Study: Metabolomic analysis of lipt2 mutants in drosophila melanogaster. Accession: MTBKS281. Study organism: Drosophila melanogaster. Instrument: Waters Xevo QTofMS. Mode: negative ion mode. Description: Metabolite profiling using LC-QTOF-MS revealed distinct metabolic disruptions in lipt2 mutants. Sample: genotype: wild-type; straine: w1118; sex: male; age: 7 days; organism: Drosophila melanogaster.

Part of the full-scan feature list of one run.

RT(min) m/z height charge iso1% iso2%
19.36 117.925 1.3e1 - - -
19.36 158.989 1.2e1 - - -
19.36 144.870 7.4e0 - - -
19.36 160.839 7.1e0 - - -
19.36 102.958 6.1e0 - - -
19.36 136.888 4.4e0 - - -
19.37 179.840 5.1e0 - - -
19.39 114.933 8.1e0 - - -
19.39 182.831 8.1e0 - - -
19.41 102.956 7.1e0 - - -
19.43 192.959 1.4e1 - - -
19.43 194.877 7.1e0 - - -
19.43 334.691 5.1e0 - - -
19.43 208.827 2.0e0 - - -
19.44 200.099 1.4e1 - - -
19.44 128.961 9.1e0 - - -
19.44 243.909 4.1e0 - - -
19.45 70.946 2.0e1 - - -
19.45 182.833 1.2e1 - - -
19.45 277.969 3.0e0 - - -
19.46 168.836 2.1e1 - - -
19.46 121.034 4.1e0 - - -
19.47 94.925 2.1e1 - - -
19.47 202.987 1.1e1 - - -
19.47 202.094 1.0e1 - - -
19.47 119.033 7.9e0 - - -
19.47 156.100 6.1e0 - - -
19.47 226.941 2.0e0 - - -
19.48 134.896 7.1e0 - - -
19.50 217.003 2.4e1 - - -
19.50 219.854 1.5e1 - - -
19.50 112.897 9.1e0 - - -
19.50 144.869 8.1e0 - - -
19.50 194.957 8.1e0 - - -
19.51 119.036 5.1e0 - - -
19.52 291.989 8.1e0 - - -
19.52 112.983 7.1e0 - - -
19.54 172.834 2.3e1 - - -
19.54 332.698 5.1e0 - - -
19.55 118.931 2.2e1 - - -
19.55 128.959 7.1e0 - - -
19.57 132.945 2.9e1 - - -
19.57 249.978 1.3e1 - - -
19.57 216.924 9.1e0 - - -
19.57 184.100 3.0e0 - - -
19.57 182.957 3.0e0 - - -
19.58 291.989 8.1e0 - - -
19.59 192.956 1.6e1 - - -
19.59 112.893 1.0e1 - - -
19.59 200.094 1.0e1 - - -
19.59 104.952 4.1e0 - - -
19.60 177.839 3.0e0 - - -
19.60 132.873 3.0e0 - - -
19.61 119.032 1.1e1 - - -
19.61 201.893 9.1e0 - - -
19.61 192.883 8.4e0 - - -
19.61 112.989 8.1e0 - - -
19.62 194.869 8.1e0 - - -
19.62 74.942 5.1e0 - - -
19.64 203.890 5.1e0 - - -
19.64 282.821 5.1e0 - - -
19.65 249.977 1.7e1 - - -
19.65 220.916 7.1e0 - - -
19.65 184.833 7.1e0 - - -
19.65 162.843 6.1e0 - - -
19.66 183.884 7.1e0 - - -
19.66 194.958 6.1e0 - - -
19.66 151.056 2.0e0 - - -
19.67 202.984 1.5e1 - - -
19.67 102.955 6.5e0 - - -
19.67 121.029 3.0e0 - - -
19.67 274.031 2.0e0 - - -
19.68 217.052 1.4e1 - - -
19.68 258.765 6.1e0 - - -
19.69 118.969 1.9e1 - - -
19.69 117.925 1.1e1 - - -
19.69 320.996 5.1e0 - - -
19.71 244.966 7.1e0 - - -
19.71 203.882 3.0e0 - - -
19.72 217.002 3.2e1 - - -
19.72 216.925 1.2e1 - - -
19.72 220.920 5.1e0 - - -
19.73 119.037 8.1e0 - - -
19.73 189.959 8.1e0 - - -
19.73 178.941 5.1e0 - - -
19.73 104.951 4.1e0 - - -
19.74 158.989 1.6e1 - - -
19.74 114.932 7.1e0 - - -
19.75 188.966 3.0e0 - - -
19.76 190.860 7.1e0 - - -
19.76 142.020 6.6e0 - - -
19.78 132.949 2.9e1 - - -
19.78 186.880 4.1e0 - - -
19.78 170.910 3.0e0 - - -
19.80 216.931 1.5e1 - - -
19.80 128.964 9.1e0 - - -
19.80 312.927 6.1e0 - - -
19.81 314.892 6.1e0 - - -
19.81 322.974 4.1e0 - - -
19.83 223.017 6.1e0 - - -
19.85 102.957 1.0e1 - - -
19.85 234.976 7.1e0 - - -
19.85 420.948 5.1e0 - - -
19.86 184.960 3.0e0 - - -
19.87 192.961 1.8e1 - - -
19.88 120.922 4.1e0 - - -
19.90 168.914 8.1e0 - - -
19.90 143.023 4.1e0 - - -
19.90 114.060 3.0e0 - - -
19.92 291.989 1.1e1 - - -
19.93 352.937 7.1e0 - - -
19.93 234.976 5.1e0 - - -
19.93 156.109 4.1e0 - - -
